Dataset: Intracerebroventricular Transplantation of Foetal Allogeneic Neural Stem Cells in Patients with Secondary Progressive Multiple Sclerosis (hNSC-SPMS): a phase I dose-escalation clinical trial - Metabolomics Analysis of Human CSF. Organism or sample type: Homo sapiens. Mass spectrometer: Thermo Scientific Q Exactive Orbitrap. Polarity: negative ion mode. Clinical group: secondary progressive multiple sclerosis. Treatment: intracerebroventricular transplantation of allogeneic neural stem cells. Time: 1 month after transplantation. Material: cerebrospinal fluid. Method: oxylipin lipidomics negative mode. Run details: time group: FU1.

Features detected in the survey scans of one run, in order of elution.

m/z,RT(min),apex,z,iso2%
414.9978,5.77,4.9e4,-,-
573.1096,5.77,4.1e4,-,-
715.1811,5.77,4.1e4,1,-
739.1915,5.77,3.8e4,-,-
680.1544,5.77,3.5e4,-,-
713.1630,5.77,2.6e4,-,-
754.1906,5.77,2.5e4,-,-
593.4789,5.77,2.0e4,-,-
733.0653,5.78,1.9e5,1,26
164.8180,5.78,8.6e4,-,-
773.2046,5.78,4.8e4,1,-
415.0922,5.78,4.5e4,-,-
571.1117,5.78,4.0e4,-,-
119.0601,5.78,2.3e4,-,-
719.1491,5.78,2.6e5,1,75
169.0336,5.78,4.6e4,-,-
301.0054,5.78,2.6e4,-,-
343.0526,5.78,2.6e4,-,-
643.1049,5.79,1.3e5,-,-
167.0191,5.79,9.7e4,-,-
210.0657,5.79,9.2e4,-,-
746.1676,5.79,7.9e4,1,-
323.2203,5.79,3.7e4,-,-
115.0135,5.79,3.1e4,-,-
433.0110,5.79,2.3e4,-,-
734.0956,5.79,2.3e5,1,47
490.9973,5.79,1.9e5,1,27
756.1145,5.79,1.3e5,-,-
757.1133,5.79,1.0e5,1,50
599.0604,5.79,5.3e4,-,-
299.0508,5.79,2.9e4,-,-
755.1907,5.79,2.7e4,-,-
367.2852,5.80,4.1e4,-,-
755.1323,5.80,4.1e4,-,-
645.1036,5.80,3.0e4,-,-
144.0654,5.80,2.3e4,-,-
203.0819,5.80,2.0e4,-,-
255.2327,5.81,2.0e5,1,-
447.0640,5.81,1.1e5,1,23
403.3065,5.81,4.6e4,-,-
134.0235,5.81,2.5e4,-,-
585.0453,5.81,2.2e4,-,-
196.1084,5.81,2.0e4,-,-
357.0137,5.81,9.5e4,1,-
667.1414,5.82,1.5e5,1,-
793.1694,5.82,1.5e5,1,98
685.1516,5.82,1.4e5,1,42
165.2608,5.82,1.2e5,-,-
721.1280,5.82,6.9e4,1,77
732.1239,5.82,4.2e4,-,-
159.0402,5.82,3.9e4,-,-
715.1257,5.83,1.8e5,1,22
761.1504,5.83,1.3e5,1,61
797.1266,5.83,1.2e5,1,76
283.0858,5.83,9.5e4,-,-
164.8207,5.83,6.5e4,-,-
243.0530,5.83,5.5e4,-,-
206.9962,5.83,5.0e4,-,-
625.1484,5.83,1.9e5,1,34
579.0699,5.83,1.4e5,1,29
655.0664,5.83,7.2e4,1,52
222.6834,5.83,6.1e4,-,-
581.1042,5.83,5.9e4,-,-
238.6777,5.83,4.9e4,-,-
463.0592,5.83,3.0e4,-,-
148.8189,5.83,2.1e4,-,-
466.1113,5.83,2.1e4,-,-
223.3754,5.84,1.1e5,-,-
239.4451,5.84,8.9e4,-,-
222.6779,5.84,5.0e4,-,-
238.6718,5.84,4.1e4,-,-
149.1980,5.84,4.0e4,-,-
565.0163,5.84,3.5e4,-,-
714.0563,5.84,2.3e4,-,-
238.1194,5.85,2.1e4,-,-
657.1582,5.85,2.1e5,-,-
179.0453,5.85,2.7e4,-,-
609.1537,5.86,3.4e4,-,-
171.0302,5.86,3.2e4,-,-
713.0553,5.86,3.1e4,-,-
750.1339,5.86,2.7e4,-,-
156.0305,5.87,2.7e4,-,-
200.0571,5.87,2.5e4,-,-
200.0459,5.87,2.5e4,-,-
129.0318,5.87,3.3e4,-,-
168.0401,5.87,2.7e4,-,-
779.1159,5.88,1.7e5,1,80
283.2642,5.88,1.2e5,-,-
189.1025,5.88,2.4e4,-,-
140.0452,5.89,2.7e4,-,-
492.0904,5.89,2.1e4,-,-
251.1400,5.89,2.0e4,-,-
653.0861,5.90,2.7e5,1,48
719.1493,5.90,1.9e5,-,-
721.1472,5.90,1.5e5,1,39
224.0314,5.90,1.1e5,-,-
752.1944,5.90,1.0e5,1,40
563.1292,5.90,7.9e4,1,-
658.1587,5.90,7.7e4,1,-
766.2089,5.90,6.3e4,1,-
773.2062,5.90,5.5e4,1,-
614.1312,5.90,4.5e4,-,-
782.2048,5.90,2.8e4,-,-
771.1884,5.90,2.7e4,-,-
141.0294,5.90,2.5e4,-,-
188.0570,5.90,2.2e4,-,-
196.0972,5.90,2.2e4,-,-
579.1614,5.90,2.6e4,-,-
159.0190,5.90,2.5e4,-,-
182.0351,5.90,2.4e4,-,-
667.1417,5.91,9.4e4,-,-
669.1436,5.91,4.5e4,-,-
713.1472,5.91,3.7e4,-,-
769.1858,5.91,3.5e4,-,-
215.0569,5.91,2.0e4,-,-
720.1504,5.92,1.2e5,-,-
727.1089,5.92,3.5e4,-,-
224.1034,5.92,2.3e4,-,-
129.0318,5.93,4.1e4,-,-
449.3123,5.93,3.2e4,-,-
253.1193,5.93,2.1e4,-,-
767.5321,5.96,3.1e4,-,-
491.3592,5.97,4.7e4,-,-
115.9194,5.97,3.1e4,-,-
202.1078,5.97,2.1e4,-,-
225.1603,5.97,1.9e4,-,-
189.0410,5.98,1.9e4,-,-
795.5634,5.98,4.8e4,-,-
781.5472,5.98,3.7e4,-,-
297.1529,5.98,2.5e4,-,-
473.3996,5.99,3.6e4,-,-
769.5474,5.99,3.5e4,-,-
226.0729,6.00,2.1e4,-,-
170.1177,6.01,2.3e4,-,-
254.1045,6.02,2.5e4,-,-
283.0858,6.03,2.1e4,-,-
465.3042,6.04,2.4e4,-,-
185.0712,6.04,2.2e4,-,-
141.0296,6.04,2.1e4,-,-
511.2336,6.04,2.8e4,-,-
117.0081,6.04,2.1e4,-,-
219.0771,6.05,2.3e4,-,-
142.0147,6.05,2.1e4,-,-
154.0274,6.06,2.3e4,-,-
187.0505,6.06,2.2e4,-,-
205.0612,6.06,2.1e4,-,-
248.1039,6.06,2.0e4,-,-
122.0109,6.07,2.1e4,-,-
115.0136,6.08,2.6e4,-,-
126.0184,6.08,2.6e4,-,-
224.1286,6.08,2.5e4,-,-
220.0723,6.08,2.3e4,-,-
224.1035,6.08,2.3e4,-,-
497.0925,6.08,2.8e4,-,-
180.0560,6.09,2.2e4,-,-
201.0663,6.09,2.2e4,-,-
223.0728,6.10,2.0e4,-,-
222.0778,6.10,1.9e4,-,-
240.0635,6.13,5.6e4,-,-
120.0078,6.13,2.2e4,-,-
174.0411,6.14,2.5e4,-,-
391.0731,6.14,2.5e4,-,-
176.0709,6.14,2.3e4,-,-
196.0719,6.14,2.6e4,-,-
205.0612,6.14,2.0e4,-,-
211.0728,6.14,2.0e4,-,-
160.0699,6.14,2.0e4,-,-
155.0896,6.15,2.3e4,-,-
127.0389,6.15,2.3e4,-,-
256.1301,6.15,2.2e4,-,-
170.1176,6.15,2.6e4,-,-
209.0827,6.15,2.3e4,-,-
272.1506,6.15,2.2e4,-,-
117.0081,6.15,2.0e4,-,-
227.1032,6.16,2.4e4,-,-
159.0401,6.17,2.5e4,-,-
193.0724,6.17,2.4e4,-,-
228.0775,6.17,2.1e4,-,-
231.1133,6.17,2.0e4,-,-
233.1291,6.17,2.6e4,-,-
287.1513,6.17,2.0e4,-,-
225.1603,6.18,2.5e4,-,-
189.0409,6.18,2.0e4,-,-
172.0381,6.19,2.4e4,-,-
239.0933,6.19,2.3e4,-,-
267.1351,6.19,2.1e4,-,-
224.0933,6.19,2.0e4,-,-
154.0274,6.21,2.7e4,-,-
208.0973,6.21,2.5e4,-,-
463.2338,6.21,1.9e4,-,-
618.4772,6.22,6.0e4,1,-
435.0820,6.22,2.4e4,-,-
112.0754,6.22,2.3e4,-,-
258.1246,6.22,2.2e4,-,-
263.1401,6.22,2.1e4,-,-
253.1193,6.23,2.5e4,-,-
202.0728,6.23,2.3e4,-,-
114.0740,6.23,2.2e4,-,-
202.1078,6.23,2.0e4,-,-
262.1197,6.23,1.9e4,-,-
115.9194,6.24,2.2e4,-,-
233.1291,6.25,2.0e4,-,-
186.0413,6.26,2.6e4,-,-
196.0509,6.26,2.4e4,-,-
168.0194,6.26,2.1e4,-,-
120.0078,6.26,2.0e4,-,-
134.0110,6.27,2.7e4,-,-
122.0109,6.27,2.0e4,-,-
188.0570,6.27,2.8e4,-,-
128.0115,6.27,2.1e4,-,-
215.0569,6.27,2.0e4,-,-
172.0381,6.27,1.9e4,-,-
240.0635,6.28,4.8e4,-,-
202.1078,6.29,2.2e4,-,-
161.0538,6.29,1.9e4,-,-
160.0616,6.29,2.5e4,-,-
263.1401,6.29,2.1e4,-,-
155.0896,6.29,2.0e4,-,-
159.0399,6.30,2.4e4,-,-
214.0616,6.31,2.2e4,-,-
223.0728,6.31,2.1e4,-,-
142.0147,6.32,2.5e4,-,-
122.0109,6.32,2.3e4,-,-
132.0320,6.33,1.9e4,-,-
212.1035,6.33,2.5e4,-,-
201.0663,6.33,2.4e4,-,-
297.1530,6.33,2.2e4,-,-
213.1239,6.33,2.1e4,-,-
447.0824,6.33,2.0e4,-,-
141.0546,6.33,2.0e4,-,-
256.1301,6.34,2.2e4,-,-
156.0193,6.35,2.7e4,-,-
226.0982,6.36,2.1e4,-,-
128.0116,6.36,2.2e4,-,-
231.1133,6.36,2.1e4,-,-
189.0852,6.37,2.2e4,-,-
287.1513,6.37,2.0e4,-,-
171.0430,6.37,1.9e4,-,-
209.0826,6.37,1.9e4,-,-
114.0740,6.38,2.2e4,-,-
168.0194,6.38,2.2e4,-,-
120.0078,6.38,2.2e4,-,-
233.0927,6.39,2.8e4,-,-
145.0585,6.39,2.5e4,-,-
172.0381,6.39,2.5e4,-,-
176.0708,6.39,2.4e4,-,-
117.0081,6.39,2.1e4,-,-
190.0864,6.39,2.0e4,-,-
211.0983,6.39,2.0e4,-,-
511.1161,6.40,2.1e4,-,-
193.0513,6.40,2.0e4,-,-
126.0184,6.40,2.1e4,-,-
215.0822,6.40,2.0e4,-,-
225.0884,6.40,2.0e4,-,-
245.9833,6.40,2.0e4,-,-
196.0509,6.42,2.6e4,-,-
202.1078,6.42,2.1e4,-,-
224.0934,6.43,2.3e4,-,-
228.0775,6.43,2.2e4,-,-
119.0431,6.43,2.2e4,-,-
189.0851,6.43,2.1e4,-,-
191.0567,6.44,2.6e4,-,-
189.0410,6.44,2.2e4,-,-
112.0754,6.44,2.6e4,-,-
163.0696,6.44,2.2e4,-,-
226.1193,6.45,2.4e4,-,-
272.1505,6.46,2.8e4,-,-
170.1176,6.46,2.6e4,-,-
160.0615,6.46,2.4e4,-,-
266.1512,6.46,2.1e4,-,-
114.0183,6.46,2.1e4,-,-
222.0781,6.46,2.6e4,-,-
233.1291,6.46,2.4e4,-,-
208.0973,6.46,2.1e4,-,-
225.0884,6.47,2.4e4,-,-
184.0872,6.48,2.8e4,-,-
262.1197,6.48,2.1e4,-,-
185.0712,6.48,2.7e4,-,-
156.0193,6.49,2.3e4,-,-
132.0321,6.49,2.0e4,-,-
242.0552,6.50,2.3e4,-,-
220.0722,6.50,2.2e4,-,-
224.1035,6.52,2.3e4,-,-
223.0730,6.52,2.2e4,-,-
215.0568,6.52,2.1e4,-,-
278.1510,6.52,2.1e4,-,-
227.1031,6.53,2.7e4,-,-
160.0616,6.53,2.3e4,-,-
171.0430,6.54,2.5e4,-,-
126.0184,6.54,2.3e4,-,-
119.0431,6.56,2.3e4,-,-
122.0109,6.56,2.0e4,-,-
287.1514,6.56,2.0e4,-,-
746.1391,6.56,1.9e4,-,-
233.1292,6.57,2.2e4,-,-
196.0509,6.57,2.1e4,-,-
128.0116,6.57,2.2e4,-,-
198.1241,6.57,2.1e4,-,-
142.0147,6.58,2.6e4,-,-
258.1355,6.58,2.1e4,-,-
258.1247,6.58,2.1e4,-,-
113.0230,6.58,1.9e4,-,-
267.1351,6.59,2.4e4,-,-
222.0780,6.59,2.1e4,-,-
212.1034,6.59,2.0e4,-,-
114.0741,6.59,2.0e4,-,-
235.1448,6.59,2.2e4,-,-
256.1300,6.59,2.2e4,-,-
225.1603,6.60,2.8e4,-,-
112.0754,6.60,2.5e4,-,-
411.1579,6.60,1.9e4,-,-
248.1039,6.61,2.8e4,-,-
245.9834,6.61,2.6e4,-,-
200.0459,6.61,2.6e4,-,-
160.0699,6.61,2.5e4,-,-
170.1177,6.61,2.4e4,-,-
108.0077,6.61,2.4e4,-,-
202.1078,6.61,2.3e4,-,-
253.1193,6.61,2.1e4,-,-
214.1084,6.61,2.0e4,-,-
126.0184,6.61,2.3e4,-,-
224.0933,6.61,2.2e4,-,-
168.0432,6.61,2.2e4,-,-
153.0294,6.61,2.1e4,-,-
120.0078,6.62,2.0e4,-,-
463.2337,6.63,1.9e4,-,-
168.0193,6.63,2.7e4,-,-
156.0193,6.63,2.7e4,-,-
228.0775,6.63,2.2e4,-,-
214.0616,6.63,2.2e4,-,-
231.1135,6.63,2.1e4,-,-
255.1250,6.63,2.0e4,-,-
132.0320,6.63,1.9e4,-,-
160.0615,6.64,2.0e4,-,-
435.0818,6.64,1.9e4,-,-
189.0410,6.65,2.0e4,-,-
252.1353,6.65,2.1e4,-,-
186.0301,6.66,2.3e4,-,-
100.9322,6.66,2.3e4,-,-
171.0431,6.66,2.2e4,-,-
224.1035,6.66,2.1e4,-,-
145.0584,6.67,2.2e4,-,-
117.0081,6.67,2.2e4,-,-
160.0390,6.67,2.1e4,-,-
262.1196,6.67,2.1e4,-,-
161.0538,6.67,2.1e4,-,-
226.0981,6.68,2.7e4,-,-
223.0728,6.68,2.2e4,-,-
174.0411,6.69,2.5e4,-,-
170.1176,6.70,2.4e4,-,-
180.0560,6.71,3.0e4,-,-
214.0616,6.72,2.5e4,-,-
189.0850,6.72,2.1e4,-,-
225.0884,6.72,2.0e4,-,-
136.0756,6.73,1.9e4,-,-
256.1301,6.73,1.9e4,-,-
116.9272,6.75,2.2e4,-,-
258.1354,6.75,2.0e4,-,-
272.1505,6.75,2.5e4,-,-
176.0709,6.75,2.3e4,-,-
122.0109,6.75,2.3e4,-,-
214.1084,6.75,2.0e4,-,-
172.0381,6.76,2.3e4,-,-
160.0390,6.76,2.1e4,-,-
218.1043,6.76,1.9e4,-,-
226.1193,6.77,2.2e4,-,-
169.0146,6.77,2.1e4,-,-
266.1510,6.77,1.9e4,-,-
168.0194,6.77,2.2e4,-,-
117.0081,6.78,2.1e4,-,-
112.0754,6.79,2.5e4,-,-
253.1193,6.79,2.5e4,-,-
287.1513,6.79,2.2e4,-,-
220.0722,6.79,2.1e4,-,-
171.0429,6.79,2.3e4,-,-
231.1134,6.79,2.3e4,-,-
189.0410,6.79,2.0e4,-,-
225.1603,6.80,2.1e4,-,-
208.0973,6.81,2.3e4,-,-
278.1510,6.81,2.2e4,-,-
223.0728,6.81,2.2e4,-,-
215.0820,6.81,2.0e4,-,-
222.0779,6.81,2.0e4,-,-
160.0699,6.82,2.4e4,-,-
213.1239,6.82,2.3e4,-,-
174.0412,6.83,2.1e4,-,-
120.0078,6.83,2.0e4,-,-
161.0538,6.84,2.4e4,-,-
156.0193,6.84,2.4e4,-,-
340.2032,6.84,2.1e4,-,-
201.1026,6.85,2.3e4,-,-
113.0231,6.85,2.1e4,-,-
225.0884,6.85,2.0e4,-,-
214.1083,6.86,2.3e4,-,-
248.1039,6.86,2.2e4,-,-
202.0728,6.86,2.1e4,-,-
431.1232,6.87,2.0e4,-,-
225.1603,6.88,2.2e4,-,-
136.0756,6.88,2.0e4,-,-
245.9834,6.89,2.7e4,-,-
